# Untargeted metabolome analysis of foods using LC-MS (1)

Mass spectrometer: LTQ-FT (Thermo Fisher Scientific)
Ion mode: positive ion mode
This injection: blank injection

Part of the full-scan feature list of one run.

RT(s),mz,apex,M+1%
4934,324.207,8.2e3,-
4944,613.797,6.3e3,-
4944,690.515,6.2e3,-
4952,690.482,6.4e3,-
4958,373.240,7.2e3,-
4966,324.207,7.9e3,21
4979,373.240,6.6e3,23
4988,690.508,6.5e3,-
4993,381.243,6.2e3,31
4995,341.250,2.5e4,-
4997,376.287,1.6e4,-
4997,613.774,6.3e3,-
5020,297.242,6.4e3,-
5022,613.766,6.7e3,-
5026,324.207,7.2e3,-
5038,324.207,7.4e3,-
5038,297.242,6.7e3,22
5045,690.501,6.7e3,-
5045,613.782,6.3e3,-
5047,613.766,6.2e3,-
5055,297.242,7.8e3,-
5073,297.242,8.2e3,-
5100,324.207,7.8e3,22
5106,394.298,1.3e4,21
5127,324.207,8.0e3,-
5136,613.807,6.3e3,-
5139,343.266,6.3e3,-
5149,297.242,8.9e3,-
5156,440.267,6.4e3,-
5170,297.242,9.1e3,14
5170,558.134,7.1e3,34
5170,376.288,6.8e3,-
5174,408.277,8.4e3,23
5176,690.512,6.3e3,-
5204,690.528,6.4e3,-
5212,690.543,6.6e3,-
5229,332.279,6.5e3,-
5245,332.279,6.2e3,23
5285,297.242,1.3e4,-
5304,332.279,7.0e3,16
5316,324.207,6.6e3,-
5323,936.568,8.6e3,65
5325,690.489,6.4e3,-
5337,690.470,6.3e3,-
5346,892.542,1.9e4,56
5350,324.207,7.0e3,-
5354,341.251,1.4e4,-
5361,848.515,3.5e4,46
5376,324.207,7.1e3,-
5380,804.489,5.0e4,47
5380,297.242,1.5e4,-
5400,760.462,4.2e4,45
5404,332.279,8.5e3,-
5421,716.436,3.9e4,40
5433,327.271,1.7e4,-
5439,672.411,2.9e4,46
5450,343.266,6.8e3,-
5450,332.279,6.3e3,-
5458,628.384,1.7e4,41
5462,690.498,6.4e3,-
5462,613.778,6.4e3,-
5466,341.250,1.2e4,24
5481,584.358,9.6e3,36
5487,343.266,8.8e3,23
5504,522.249,9.2e3,-
5504,536.264,8.0e3,42
5510,690.504,6.2e3,-
5517,341.250,8.1e3,-
5527,341.251,8.3e3,-
5574,297.242,1.6e4,-
5613,632.154,1.1e4,41
5626,341.251,9.9e3,-
5643,341.251,9.8e3,19
5714,408.277,7.4e3,-
5727,297.242,1.2e4,-
5768,283.263,6.2e3,-
5770,1040.633,9.7e3,-
5779,359.261,1.3e4,21
5786,297.242,9.2e3,-
5788,996.605,2.7e4,56
5804,952.579,4.3e4,54
5813,403.233,6.8e3,20
5821,908.552,4.9e4,57
5823,891.527,6.2e3,-
5829,327.271,5.3e4,16
5839,864.526,5.0e4,52
5843,297.242,8.8e3,17
5849,297.242,8.4e3,18
5851,820.500,4.6e4,-
5857,821.503,2.1e4,27
5862,520.269,6.1e4,27
5862,506.254,4.7e4,29
5862,489.227,3.1e4,28
5862,573.296,2.2e4,30
5862,559.280,1.5e4,35
5862,534.285,7.2e3,30
5868,776.473,3.3e4,45
5868,690.539,6.2e3,-
5883,732.447,2.6e4,39
5899,688.421,1.4e4,48
